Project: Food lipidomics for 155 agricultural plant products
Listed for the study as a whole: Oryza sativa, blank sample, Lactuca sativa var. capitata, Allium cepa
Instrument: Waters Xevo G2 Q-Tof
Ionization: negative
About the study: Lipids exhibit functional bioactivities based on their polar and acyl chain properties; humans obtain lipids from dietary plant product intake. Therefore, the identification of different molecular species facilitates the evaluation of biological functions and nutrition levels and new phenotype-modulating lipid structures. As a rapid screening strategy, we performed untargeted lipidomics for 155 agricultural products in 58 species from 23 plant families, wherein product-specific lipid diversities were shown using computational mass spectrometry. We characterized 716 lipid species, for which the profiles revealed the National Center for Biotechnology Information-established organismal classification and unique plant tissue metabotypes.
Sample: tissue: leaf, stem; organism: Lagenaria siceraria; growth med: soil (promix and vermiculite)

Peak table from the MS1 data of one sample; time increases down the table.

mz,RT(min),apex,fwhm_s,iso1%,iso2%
1598.226,5.56,3.3e2,6,-,-
1012.580,5.57,5.7e2,10,-,-
938.693,5.57,5.3e2,6,-,-
980.553,5.57,1.9e2,11,-,-
996.565,5.59,5.9e2,9,-,-
1000.572,5.59,5.6e2,7,-,-
987.566,5.59,5.4e2,8,-,-
692.435,5.59,3.2e2,9,-,-
197.808,5.61,7.5e2,10,-,-
199.806,5.61,6.8e2,5,-,-
1005.537,5.61,5.8e2,6,88,-
219.845,5.61,4.5e2,4,-,-
979.564,5.61,3.9e2,5,-,-
992.533,5.61,3.6e2,7,-,-
1009.549,5.61,2.4e2,5,80,-
1049.522,5.63,4.2e2,4,-,-
866.598,5.63,2.4e2,7,-,-
691.435,5.64,7.3e2,5,-,-
953.555,5.64,5.5e2,4,-,-
101.935,5.64,2.8e2,5,-,-
696.618,5.69,6.2e2,7,-,-
322.715,5.70,3.2e2,17,-,-
740.646,5.70,2.1e2,9,-,-
768.648,5.73,2.5e2,7,-,-
984.707,5.77,6.6e2,6,-,-
856.601,5.77,4.6e2,5,-,-
954.737,5.79,5.5e2,4,-,-
959.710,5.79,3.5e2,7,-,-
1012.574,5.79,3.1e2,6,-,-
827.640,5.81,3.5e2,6,-,-
986.706,5.81,2.7e2,5,-,-
1001.694,5.81,2.4e2,4,-,-
121.038,5.81,1.9e2,6,-,-
171.069,5.81,1.9e2,9,-,-
1075.758,5.83,5.5e2,7,-,-
884.651,5.84,5.7e2,4,29,-
924.544,5.84,2.8e2,2,-,-
144.883,5.84,2.4e2,2,-,-
840.570,5.84,1.9e2,1,-,-
424.427,5.84,4.8e2,1,-,-
899.654,5.84,3.3e2,2,-,-
898.634,5.85,6.8e2,4,-,-
691.444,5.85,3.1e2,8,-,-
982.722,5.85,3.0e2,8,-,-
924.673,5.85,2.8e2,1,-,-
1052.759,5.85,2.3e2,1,-,-
868.613,5.85,7.4e2,6,-,-
1063.704,5.85,4.9e2,5,-,-
693.455,5.86,5.4e2,6,-,-
847.630,5.86,5.0e2,1,-,-
746.633,5.86,4.4e2,1,-,-
1069.696,5.86,2.9e2,3,-,-
886.635,5.86,4.1e2,1,-,-
898.651,5.86,7.5e2,2,-,-
300.208,5.86,2.4e2,2,-,-
110.041,5.86,1.9e2,2,-,-
682.639,5.87,5.6e2,2,-,-
767.664,5.87,3.0e2,2,-,-
899.642,5.87,2.8e2,2,-,-
1031.706,5.87,2.0e2,2,-,-
869.629,5.87,7.5e2,2,-,-
797.596,5.87,4.0e2,3,-,-
848.628,5.87,3.6e2,2,-,-
1097.737,5.87,3.1e2,4,-,-
697.484,5.87,2.7e2,1,-,-
197.808,5.88,6.1e2,3,-,-
875.636,5.88,3.5e2,1,-,-
849.630,5.88,3.5e2,1,-,-
695.461,5.88,3.0e2,2,-,-
896.655,5.88,5.0e2,2,-,-
142.883,5.88,4.0e2,12,-,-
827.621,5.88,3.7e2,1,-,-
899.657,5.88,3.1e2,3,-,-
1064.720,5.88,2.4e2,3,-,-
872.635,5.89,5.9e2,3,-,-
1069.717,5.89,4.2e2,3,64,-
844.608,5.89,4.4e2,3,-,-
672.477,5.89,2.6e2,3,-,-
698.633,5.90,6.4e2,5,-,-
299.205,5.90,4.6e2,1,-,-
683.641,5.90,3.7e2,2,-,-
939.543,5.90,3.5e2,4,-,-
124.051,5.90,3.3e2,2,-,-
159.976,5.90,2.2e2,4,-,-
952.736,5.90,2.0e2,2,-,-
937.526,5.90,6.5e2,2,-,-
895.660,5.90,6.0e2,4,-,-
1014.697,5.90,4.3e2,2,-,-
322.717,5.90,3.5e2,2,-,-
688.605,5.90,2.0e2,1,-,-
891.691,5.91,5.6e2,4,82,-
886.654,5.91,2.9e2,3,-,-
101.935,5.91,2.4e2,4,-,-
840.641,5.91,2.4e2,2,-,-
137.007,5.91,2.3e2,3,-,-
748.669,5.91,2.2e2,2,-,-
746.635,5.91,7.6e2,3,-,-
915.670,5.91,3.8e2,4,-,-
695.481,5.91,3.6e2,2,-,-
951.522,5.91,2.9e2,6,86,-
896.672,5.91,6.0e2,3,46,-
547.484,5.91,5.2e2,3,-,-
148.054,5.91,3.5e2,3,-,-
913.669,5.91,2.3e2,2,-,-
735.528,5.91,2.2e2,2,-,-
856.609,5.92,2.7e2,4,-,-
752.638,5.92,2.0e2,3,-,-
888.684,5.92,4.1e2,8,-,-
527.450,5.92,2.8e2,4,-,-
856.622,5.92,2.7e2,3,-,-
912.669,5.92,2.0e2,5,-,-
547.473,5.93,4.6e2,6,-,-
952.699,5.93,4.1e2,2,-,-
750.646,5.93,3.3e2,3,-,-
123.057,5.93,3.2e2,8,-,-
938.544,5.94,6.1e2,9,-,-
812.629,5.94,2.4e2,7,-,-
780.613,5.95,7.2e2,7,-,-
748.647,5.95,6.4e2,3,-,-
694.638,5.95,5.8e2,5,-,-
854.616,5.95,5.2e2,7,65,-
802.568,5.95,2.4e2,5,-,-
927.706,5.95,2.2e2,4,-,-
762.596,5.96,5.4e2,6,-,-
916.688,5.96,3.2e2,5,-,-
322.720,5.96,2.7e2,8,-,-
159.975,5.96,2.5e2,5,-,-
868.607,5.98,5.4e2,13,-,-
912.681,5.98,2.8e2,5,-,-
197.810,5.99,7.0e2,11,-,-
134.893,5.99,3.5e2,6,-,-
199.809,5.99,2.9e2,5,-,-
1090.736,6.00,6.6e2,5,-,-
758.646,6.00,5.3e2,8,-,-
876.645,6.00,4.2e2,5,-,-
144.882,6.00,4.2e2,6,-,-
199.805,6.00,3.9e2,5,-,-
1099.755,6.00,3.6e2,6,-,-
823.612,6.00,2.9e2,5,-,-
898.682,6.00,2.7e2,3,-,-
923.675,6.00,2.3e2,4,-,-
921.703,6.01,6.9e2,3,-,-
948.720,6.01,5.4e2,5,-,-
671.468,6.01,4.6e2,10,50,-
930.722,6.02,7.1e2,7,70,-
1053.764,6.03,5.3e2,8,-,-
983.727,6.03,4.8e2,6,-,-
320.716,6.03,2.6e2,9,-,-
748.490,6.03,2.3e2,3,-,-
650.504,6.04,5.0e2,5,-,-
922.704,6.04,4.8e2,4,-,-
896.651,6.04,4.7e2,8,-,-
670.462,6.04,3.3e2,7,-,-
872.637,6.04,2.1e2,5,-,-
862.668,6.04,2.1e2,4,-,-
802.556,6.04,2.0e2,3,-,-
924.603,6.04,7.6e2,6,66,-
846.654,6.04,5.9e2,3,-,-
890.635,6.04,4.6e2,4,-,-
849.624,6.04,4.3e2,4,47,-
894.617,6.04,3.5e2,5,-,-
847.632,6.05,4.3e2,6,-,-
984.739,6.05,3.5e2,3,-,-
798.605,6.05,2.8e2,2,-,-
927.541,6.05,2.5e2,3,-,-
1055.761,6.05,2.2e2,6,-,-
895.639,6.05,2.1e2,6,-,-
902.639,6.05,1.9e2,2,-,-
848.631,6.06,4.3e2,3,-,-
130.044,6.06,3.4e2,4,-,-
886.585,6.06,2.6e2,3,43,-
911.599,6.07,2.2e2,3,-,-
560.500,6.09,5.4e2,5,-,-
840.572,6.09,3.1e2,6,-,-
691.430,6.10,4.0e2,6,-,-
766.615,6.10,3.8e2,7,-,-
747.609,6.10,2.3e2,5,-,-
695.460,6.11,3.3e2,5,-,-
671.462,6.13,5.6e2,11,-,-
730.649,6.14,5.9e2,4,-,-
957.724,6.14,3.9e2,5,-,-
693.446,6.14,3.0e2,5,-,-
766.620,6.15,5.2e2,6,-,-
873.677,6.15,3.7e2,7,-,-
505.465,6.15,2.4e2,4,-,-
937.545,6.16,5.8e2,7,-,-
1081.757,6.16,2.8e2,3,-,-
842.582,6.17,2.5e2,9,-,-
589.521,6.18,6.1e2,4,-,-
199.808,6.18,4.9e2,7,-,-
123.056,6.18,1.9e2,4,-,-
741.644,6.19,2.9e2,3,-,-
1102.724,6.19,2.8e2,4,-,-
1066.752,6.19,2.6e2,3,-,-
898.669,6.19,2.0e2,4,-,-
1071.756,6.20,2.5e2,5,-,-
134.042,6.20,1.9e2,3,-,-
671.473,6.21,6.0e2,5,-,-
747.636,6.21,4.2e2,4,-,-
695.469,6.21,4.0e2,5,-,-
938.556,6.21,3.2e2,3,-,-
1440.917,6.21,2.4e2,7,-,-
756.670,6.22,6.3e2,4,-,-
691.438,6.22,3.9e2,6,-,-
793.690,6.22,2.8e2,4,-,-
807.609,6.22,7.2e2,4,-,-
792.674,6.22,2.0e2,3,-,-
195.812,6.23,7.0e2,9,-,-
142.885,6.23,3.0e2,3,-,-
505.457,6.23,2.5e2,4,-,-
144.883,6.23,5.4e2,3,-,-
589.524,6.23,3.6e2,1,-,-
939.546,6.23,3.2e2,3,-,-
697.474,6.23,2.2e2,4,-,-
1129.694,6.24,2.9e2,2,-,-
732.445,6.24,2.1e2,2,-,-
1057.744,6.24,5.2e2,3,-,-
693.451,6.24,4.8e2,6,-,-
945.737,6.24,3.7e2,4,-,-
877.684,6.24,3.2e2,3,-,-
794.670,6.24,2.8e2,4,-,-
106.040,6.24,2.0e2,2,-,-
914.694,6.25,3.6e2,6,-,-
485.282,6.25,2.2e2,2,-,-
145.053,6.25,2.2e2,2,-,-
842.599,6.25,3.1e2,3,-,-
825.639,6.25,2.6e2,5,-,-
1066.727,6.25,2.4e2,2,-,-
101.935,6.25,2.0e2,4,-,-
671.464,6.25,5.7e2,6,-,-
854.653,6.25,5.3e2,2,-,-
139.009,6.25,2.8e2,1,-,-
913.682,6.25,2.7e2,1,-,-
725.646,6.25,2.3e2,2,-,-
137.009,6.25,2.1e2,2,-,-
960.732,6.26,4.6e2,3,-,-
962.734,6.26,3.1e2,4,-,-
1094.775,6.26,1.9e2,2,-,-
695.471,6.26,3.8e2,6,-,-
672.476,6.26,2.6e2,2,-,-
724.656,6.26,2.4e2,2,-,-
871.554,6.26,2.0e2,2,-,-
915.636,6.27,4.3e2,2,-,-
904.647,6.27,2.2e2,3,-,-
1092.735,6.27,6.7e2,1,-,-
928.674,6.27,4.8e2,2,-,-
952.558,6.27,2.9e2,2,-,-
180.842,6.28,5.8e2,4,-,-
691.433,6.28,5.2e2,4,51,-
124.051,6.28,3.1e2,2,-,-
1094.739,6.28,3.0e2,1,-,-
827.640,6.28,3.7e2,2,-,-
696.467,6.28,2.1e2,2,-,-
1118.768,6.28,7.4e2,2,40,-
959.735,6.28,6.2e2,5,-,-
765.620,6.28,4.4e2,1,-,-
934.711,6.28,3.4e2,3,-,-
320.718,6.28,2.8e2,3,-,-
142.882,6.28,2.7e2,7,-,-
219.846,6.29,3.0e2,3,-,-
322.713,6.29,2.0e2,2,-,-
843.594,6.29,2.0e2,3,-,-
871.625,6.29,4.7e2,4,-,-
672.473,6.29,4.0e2,3,-,-
1091.745,6.30,3.7e2,4,-,-
221.840,6.30,2.7e2,1,-,-
937.642,6.30,2.2e2,1,-,-
938.639,6.30,2.8e2,2,-,-
1055.762,6.30,2.0e2,2,-,-
914.702,6.30,3.4e2,3,-,-
136.052,6.30,2.5e2,2,-,-
902.660,6.31,4.6e2,1,-,-
915.687,6.31,3.3e2,2,-,-
914.686,6.31,3.2e2,8,-,-
767.422,6.31,2.0e2,1,-,-
754.429,6.31,2.1e2,2,-,-
180.839,6.32,6.2e2,3,-,-
941.571,6.32,2.7e2,1,-,-
1439.888,6.32,2.1e2,2,-,-
299.202,6.32,5.4e2,5,-,-
693.453,6.33,5.8e2,5,-,-
938.621,6.33,3.8e2,2,-,-
1030.770,6.33,3.8e2,2,-,-
148.052,6.33,2.9e2,2,-,-
672.449,6.33,2.2e2,2,-,-
432.628,6.33,2.1e2,3,-,-
195.810,6.33,5.7e2,4,-,-
199.807,6.33,5.3e2,8,-,-
136.049,6.33,3.3e2,2,-,-
825.624,6.33,2.2e2,3,-,-
1055.780,6.33,4.6e2,4,-,-
827.627,6.33,3.8e2,1,-,-
531.475,6.34,2.6e2,3,-,-
133.043,6.34,2.1e2,2,-,-
160.840,6.34,4.2e2,1,-,-
952.512,6.34,2.5e2,2,-,-
1092.736,6.34,2.1e2,1,-,-
219.850,6.35,2.8e2,2,-,-
123.054,6.35,2.7e2,3,-,-
697.490,6.35,2.3e2,2,-,-
121.043,6.35,2.2e2,5,-,-
911.671,6.35,3.7e2,1,-,-
875.663,6.35,2.6e2,3,-,-
299.207,6.35,6.2e2,3,-,-
940.575,6.35,4.0e2,4,-,-
320.716,6.35,3.6e2,4,-,-
1443.909,6.36,4.9e2,3,-,-
1048.731,6.36,2.9e2,2,103,-
221.845,6.36,2.9e2,1,-,-
869.558,6.36,5.1e2,2,-,-
802.564,6.36,2.2e2,3,-,-
101.934,6.36,2.1e2,2,-,-
144.883,6.37,3.7e2,5,-,-
903.677,6.37,2.8e2,2,-,-
180.842,6.37,5.9e2,5,-,-
1074.742,6.37,2.9e2,2,-,-
773.668,6.38,5.4e2,4,-,-
1056.785,6.38,4.4e2,5,-,-
1443.925,6.38,4.2e2,6,-,-
757.679,6.38,3.7e2,4,-,-
938.542,6.38,3.7e2,3,-,-
159.974,6.38,2.8e2,1,-,-
746.644,6.38,3.8e2,2,-,-
829.649,6.38,3.1e2,2,-,-
124.050,6.38,3.1e2,2,-,-
872.643,6.38,2.6e2,3,-,-
756.459,6.38,2.4e2,2,-,-
726.668,6.38,3.9e2,3,-,-
591.530,6.38,3.8e2,2,-,-
324.714,6.38,2.0e2,2,-,-
902.677,6.38,1.9e2,3,-,-
911.704,6.39,5.0e2,3,-,-
871.669,6.39,2.8e2,3,-,-
726.657,6.39,5.5e2,4,-,-
299.203,6.39,4.7e2,6,-,-
842.644,6.39,3.1e2,3,-,-
591.542,6.39,2.8e2,2,-,-
842.587,6.40,4.4e2,3,-,-
136.051,6.40,3.7e2,4,-,-
743.644,6.40,2.4e2,2,-,-
939.618,6.41,1.9e2,2,-,-
144.925,6.41,1.9e2,2,-,-
130.038,6.41,2.6e2,2,-,-
1017.768,6.41,2.2e2,3,-,-
123.054,6.41,2.2e2,3,-,-
1055.791,6.42,7.1e2,3,-,-
695.470,6.42,4.4e2,4,-,-
1008.770,6.42,2.9e2,2,-,-
773.660,6.42,2.7e2,2,-,-
790.627,6.42,2.0e2,1,-,-
692.443,6.42,3.0e2,2,-,-
882.640,6.42,2.7e2,2,-,-
106.041,6.42,2.6e2,3,-,-
912.696,6.42,2.5e2,2,-,-
1055.771,6.42,6.6e2,5,-,-
765.614,6.42,3.7e2,2,-,-
320.714,6.42,2.8e2,3,-,-
124.050,6.42,2.6e2,1,-,-
869.615,6.42,2.4e2,2,-,-
1068.767,6.43,6.2e2,3,-,-
148.053,6.43,2.0e2,4,-,-
101.933,6.44,3.4e2,2,-,-
883.655,6.44,3.1e2,2,-,-
1063.719,6.44,2.5e2,2,-,-
1103.733,6.45,2.9e2,4,82,-
840.638,6.45,2.7e2,2,-,-
777.689,6.45,2.4e2,3,-,-
694.467,6.45,2.3e2,3,-,-
769.672,6.45,1.9e2,3,-,-
195.813,6.45,4.3e2,2,-,-
144.882,6.45,2.8e2,3,-,-
826.643,6.45,2.5e2,3,-,-
137.011,6.45,2.1e2,5,-,-
694.452,6.45,4.0e2,4,-,-
758.645,6.45,3.2e2,3,-,-
691.428,6.46,3.6e2,2,-,-
939.537,6.46,2.8e2,3,-,-
1090.739,6.46,2.4e2,3,-,-
1068.753,6.46,6.6e2,4,-,-
842.601,6.46,2.6e2,1,-,-
671.472,6.47,6.7e2,2,-,-
768.669,6.47,3.2e2,3,-,-
916.684,6.47,2.7e2,3,-,-
938.529,6.47,4.0e2,2,-,-
840.583,6.47,2.4e2,3,-,-
134.036,6.47,2.3e2,3,-,-
732.449,6.48,3.2e2,3,-,-
121.040,6.48,2.4e2,2,-,-
101.938,6.49,2.5e2,3,-,-
692.436,6.49,2.5e2,3,-,-
915.693,6.49,1.9e2,3,-,-
951.511,6.49,3.7e2,2,-,-
1127.778,6.49,3.4e2,2,62,-
926.724,6.49,2.0e2,3,-,-
695.467,6.50,4.3e2,4,-,-
219.846,6.50,4.0e2,4,-,-
868.616,6.50,3.0e2,4,-,-
873.672,6.50,2.8e2,2,-,-
870.626,6.50,6.9e2,6,-,-
1115.784,6.50,2.5e2,2,-,-
